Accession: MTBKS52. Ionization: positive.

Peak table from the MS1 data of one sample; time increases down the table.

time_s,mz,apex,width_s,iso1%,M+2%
451,236.944,8.1e0,5,-,-
451,153.985,6.1e0,4,-,-
452,112.022,3.8e1,4,-,-
452,126.957,9.4e0,2,-,-
454,141.966,5.7e1,3,-,-
455,366.154,9.9e1,4,-,-
455,159.123,5.7e1,3,-,-
455,213.156,8.2e1,3,-,-
455,133.107,3.7e1,4,-,-
455,308.100,2.3e1,4,-,-
455,107.082,1.2e1,4,-,-
455,125.114,6.1e0,3,-,-
456,1463.790,8.1e0,4,-,-
456,179.156,1.2e1,5,-,-
457,313.268,1.9e1,3,-,-
458,113.020,1.0e1,5,-,-
459,115.974,1.8e1,5,-,-
459,112.018,4.3e1,8,-,-
459,117.937,6.1e0,10,-,-
459,1464.019,4.3e0,5,-,-
461,121.106,2.1e1,4,-,-
461,100.511,1.6e1,7,-,-
461,486.260,8.1e0,4,-,-
461,197.153,6.5e1,5,-,-
461,119.088,4.1e1,4,-,-
461,117.964,8.3e0,3,-,-
461,137.094,7.1e0,4,-,-
461,115.074,5.4e0,4,-,-
462,237.153,5.0e1,5,-,-
462,105.068,1.1e1,4,-,-
462,126.992,3.3e0,3,-,-
463,159.975,1.3e1,4,-,-
464,111.987,3.1e1,5,-,-
465,129.962,6.1e0,3,-,-
466,110.019,3.2e1,8,-,-
466,112.988,8.1e0,3,-,-
467,113.966,8.2e1,14,-,-
467,153.977,9.1e0,4,-,-
468,1463.994,8.1e0,4,-,-
469,141.965,7.2e1,11,-,-
469,154.994,3.9e1,2,-,-
469,128.955,8.9e1,19,-,-
469,100.510,1.8e1,12,-,-
469,102.095,6.1e0,6,-,-
470,145.970,9.1e0,6,-,-
470,111.989,3.3e1,4,-,-
470,131.970,1.0e1,4,-,-
471,130.972,7.6e1,13,-,-
471,102.031,9.0e0,5,-,-
472,110.523,6.1e0,6,-,-
473,169.981,1.7e1,4,-,-
473,159.974,1.7e1,3,-,-
474,111.982,3.2e1,3,-,-
474,114.972,1.5e1,4,-,-
476,111.517,1.2e1,2,-,-
476,110.018,3.3e1,5,-,-
476,111.988,2.2e1,5,-,-
477,141.964,7.0e1,6,-,-
477,567.330,7.0e1,4,-,-
477,125.989,8.1e0,2,-,-
478,303.884,1.1e1,6,-,-
478,110.520,6.1e0,5,-,-
478,486.291,4.1e0,5,-,-
479,149.955,1.2e1,4,-,-
479,171.995,1.6e1,4,-,-
480,110.022,3.0e1,10,-,-
480,176.968,7.1e0,3,-,-
481,130.973,7.6e1,12,-,-
481,128.957,7.4e1,5,-,-
482,114.973,1.6e1,10,-,-
482,158.011,1.0e1,6,-,-
483,113.967,8.9e1,62,-,-
483,241.885,2.5e1,6,-,-
483,111.981,2.8e1,9,-,-
485,1705.079,6.1e0,3,-,-
485,110.525,4.6e0,6,-,-
488,141.968,7.2e1,7,-,-
488,140.990,1.3e1,6,-,-
488,142.964,1.0e1,4,-,-
488,102.089,6.9e0,4,-,-
490,112.017,5.0e1,5,-,-
490,138.998,5.9e0,4,-,-
491,130.971,9.1e1,12,-,-
491,275.907,7.6e0,5,-,-
491,163.128,3.0e0,3,-,-
492,186.964,6.2e1,15,-,-
492,127.973,7.1e0,6,-,-
493,228.197,1.2e1,3,-,-
493,126.963,1.1e1,13,-,-
494,169.981,3.0e1,4,-,-
494,100.510,2.8e1,18,-,-
495,114.074,9.6e0,6,-,-
495,195.145,5.1e0,4,-,-
495,141.965,8.0e1,13,-,-
495,124.960,6.1e0,4,-,-
496,141.000,1.0e1,5,-,-
496,110.021,3.1e1,10,-,-
496,228.202,2.7e1,4,-,-
496,100.512,1.7e1,4,-,-
497,112.019,5.2e1,5,-,-
497,100.013,7.1e0,3,-,-
497,223.998,4.1e0,3,-,-
497,102.035,6.9e0,4,-,-
498,156.000,7.1e0,7,-,-
498,169.986,2.0e1,4,-,-
498,142.976,1.4e1,5,-,-
498,126.960,1.1e1,4,-,-
498,145.974,7.2e0,3,-,-
499,113.015,7.5e0,7,-,-
499,109.988,4.1e0,3,-,-
500,112.963,1.8e1,5,-,-
500,165.984,1.2e1,4,-,-
501,114.976,9.1e0,4,-,-
501,142.957,5.1e0,6,-,-
501,186.964,6.0e1,7,-,-
502,137.983,6.6e0,7,-,-
502,141.002,5.6e0,3,-,-
503,115.964,2.1e1,5,-,-
503,158.164,8.5e0,5,-,-
503,149.142,1.1e1,3,-,-
504,131.972,6.1e0,7,-,-
504,128.959,7.6e1,6,-,-
504,171.998,2.3e1,6,-,-
505,130.973,8.4e1,5,-,-
505,101.507,4.1e0,4,-,-
506,101.071,3.0e0,4,-,-
506,111.520,1.9e1,9,-,-
507,109.020,3.0e0,4,-,-
507,156.981,1.9e1,4,-,-
507,117.963,1.3e1,9,-,-
508,184.983,1.9e1,5,-,-
509,449.212,2.0e0,3,-,-
510,128.958,7.3e1,4,-,-
510,111.526,1.7e1,3,-,-
511,112.970,1.8e1,3,-,-
511,145.960,7.7e0,4,-,-
511,141.964,6.7e1,10,-,-
511,171.992,1.2e1,3,-,-
511,116.970,3.0e0,4,-,-
513,111.987,2.9e1,9,-,-
513,111.519,2.4e1,3,-,-
513,115.966,2.3e1,3,-,-
513,213.892,9.1e0,4,-,-
515,186.961,4.8e1,7,-,-
515,112.520,1.4e1,4,-,-
515,112.112,2.0e0,3,-,-
515,109.023,3.0e0,3,-,-
516,141.970,7.0e1,3,-,-
516,130.971,6.7e1,14,-,-
517,102.035,9.4e0,5,-,-
517,139.996,2.6e1,4,-,-
517,117.973,1.1e1,4,-,-
518,184.984,2.1e1,4,-,-
518,140.996,1.3e1,3,-,-
518,291.229,3.0e0,4,-,-
519,172.002,2.3e1,3,-,-
521,115.965,2.7e1,5,-,-
521,110.020,3.7e1,19,-,-
521,185.978,3.0e0,6,-,-
521,302.904,3.0e0,5,-,-
522,112.964,1.5e1,5,-,-
522,110.520,6.1e0,6,-,-
522,140.956,5.7e0,5,-,-
522,129.993,4.1e0,5,-,-
523,170.987,5.1e0,4,-,-
523,1704.958,3.0e0,4,-,-
523,128.955,8.2e1,22,-,-
523,141.966,7.2e1,4,-,-
523,163.991,6.1e0,3,-,-
523,151.955,5.1e0,6,-,-
523,188.968,3.0e0,4,-,-
523,304.865,2.0e0,6,-,-
524,1461.992,1.1e1,4,-,-
524,112.089,3.0e0,3,-,-
524,101.508,3.0e0,3,-,-
525,112.510,9.0e0,5,-,-
526,130.971,6.9e1,25,-,-
526,102.506,6.1e0,5,-,-
526,421.793,2.0e0,6,-,-
526,127.959,3.0e0,5,-,-
527,112.965,1.7e1,6,-,-
527,146.980,4.1e0,4,-,-
528,147.965,9.1e0,4,-,-
528,159.973,1.4e1,4,-,-
528,149.952,7.5e0,4,-,-
528,114.092,4.1e0,4,-,-
529,110.515,6.4e0,4,-,-
529,129.963,6.1e0,5,-,-
529,313.911,6.1e0,5,-,-
529,153.011,4.7e0,4,-,-
529,100.075,2.1e0,5,-,-
529,117.936,8.1e0,3,-,-
529,188.969,5.0e0,3,-,-
530,171.999,2.0e1,7,-,-
530,131.980,6.1e0,4,-,-
530,223.983,5.1e0,6,-,-
531,131.940,3.6e0,6,-,-
531,100.508,3.1e1,2,-,-
531,145.940,1.9e1,4,-,-
532,140.996,1.4e1,4,-,-
